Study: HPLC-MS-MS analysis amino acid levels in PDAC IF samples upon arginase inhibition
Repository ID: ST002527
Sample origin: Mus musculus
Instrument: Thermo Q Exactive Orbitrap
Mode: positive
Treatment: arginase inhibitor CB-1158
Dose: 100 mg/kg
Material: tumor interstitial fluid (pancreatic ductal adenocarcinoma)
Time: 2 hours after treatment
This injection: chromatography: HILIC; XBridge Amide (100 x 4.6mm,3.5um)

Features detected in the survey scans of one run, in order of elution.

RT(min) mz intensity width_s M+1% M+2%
9.80 432.9788 2.5e5 10 - -
9.80 269.1171 1.5e5 47 - -
9.80 149.0184 1.4e5 20 - -
9.80 469.3275 1.1e5 15 - -
9.80 64.9775 1.1e5 42 - -
9.80 258.0691 9.4e4 10 - -
9.82 187.0088 4.0e5 24 - -
9.82 146.0138 2.9e5 44 - -
9.82 164.0291 2.0e5 28 - -
9.82 247.0039 1.6e5 24 - -
9.82 244.0522 1.2e5 52 - -
9.82 146.0842 1.0e5 30 - -
9.82 168.0640 7.5e4 14 - -
9.85 62.9818 6.9e5 8 - -
9.85 105.0044 3.2e5 24 - -
9.85 268.8325 2.7e5 17 - -
9.87 146.0247 3.3e5 55 - -
9.87 284.9934 2.3e5 21 - -
9.87 186.9599 1.6e5 38 - -
9.87 146.0107 1.2e5 20 - -
9.87 117.0842 1.1e5 91 - -
9.87 351.2406 1.0e5 13 - -
9.89 246.9507 7.9e5 55 - -
9.89 344.9840 5.9e5 51 - -
9.89 186.9650 4.4e5 14 - -
9.89 187.0909 4.3e5 37 - -
9.89 426.9863 3.4e5 20 - -
9.89 268.9477 3.3e5 11 - -
9.89 410.9558 3.1e5 27 - -
9.89 187.0281 2.5e5 8 - -
9.89 176.0292 1.8e5 18 - -
9.89 167.0581 1.1e5 7 - -
9.89 145.9985 9.6e4 21 - -
9.89 326.0557 9.2e4 14 - -
9.89 76.4792 7.1e4 15 - -
9.91 269.1591 2.9e5 16 - -
9.91 350.7569 1.0e5 24 - -
9.91 433.3313 8.1e4 13 - -
9.91 64.0019 6.5e4 17 - -
9.94 187.0449 3.1e5 28 - -
9.94 147.0157 2.4e5 37 - -
9.94 105.0016 2.2e5 10 - -
9.94 136.0061 1.7e5 55 - -
9.94 293.0084 1.7e5 17 - -
9.94 306.9532 1.3e5 30 - -
9.94 104.9727 7.7e4 18 - -
9.96 485.9854 2.6e5 32 - -
9.96 492.9590 1.7e5 52 - -
9.96 105.0213 1.7e5 42 - -
9.96 306.9764 1.6e5 17 - -
9.96 269.0388 1.4e5 11 - -
9.96 271.0265 1.3e5 11 - -
9.96 463.2991 8.4e4 14 - -
9.96 200.9746 7.4e4 27 - -
9.98 75.0570 3.5e5 18 - -
9.98 351.0297 2.4e5 14 - -
9.98 314.9907 1.0e5 15 - -
10.01 269.0449 1.8e5 23 - -
10.01 64.0214 1.3e5 25 - -
10.01 146.0265 1.1e5 17 - -
10.03 63.9972 1.8e5 42 - -
10.03 187.0177 1.6e5 11 - -
10.03 268.9503 1.5e5 14 - -
10.03 189.9695 1.0e5 28 - -
10.03 123.9714 8.1e4 27 - -
10.06 434.9837 5.6e5 27 - -
10.06 268.9451 2.6e5 10 - -
10.06 144.9846 2.6e5 27 - -
10.06 472.9958 1.8e5 11 - -
10.06 212.9719 1.2e5 20 - -
10.06 497.9667 1.1e5 16 - -
10.06 146.0382 5.1e4 10 - -
10.06 71.2418 4.9e4 9 - -
10.08 390.9358 5.3e5 30 - -
10.08 328.9351 3.0e5 28 - -
10.08 187.0122 2.2e5 23 - -
10.08 492.9408 1.7e5 32 - -
10.08 104.0082 1.6e5 27 - -
10.08 268.9659 1.4e5 14 - -
10.08 436.9616 1.3e5 17 - -
10.08 258.0690 1.0e5 9 - -
10.08 469.3274 1.0e5 20 - -
10.08 450.9578 8.4e4 16 - -
10.08 86.9086 5.4e4 16 - -
10.10 453.9807 2.5e5 14 - -
10.10 390.9932 2.0e5 30 - -
10.10 105.0461 1.7e5 31 - -
10.10 458.9440 1.4e5 11 - -
10.10 188.1909 1.1e5 24 - -
10.13 410.9386 1.9e5 33 - -
10.13 284.0091 1.1e5 13 - -
10.13 156.0418 1.0e5 20 - -
10.13 271.9725 8.8e4 11 - -
10.13 105.4944 8.1e4 11 - -
10.15 246.9330 3.9e5 30 - -
10.15 147.9978 2.6e5 28 - -
10.15 178.9927 1.1e5 33 - -
10.15 309.9366 9.5e4 11 - -
10.17 371.9776 3.7e5 16 - -
10.17 332.9516 2.3e5 16 - -
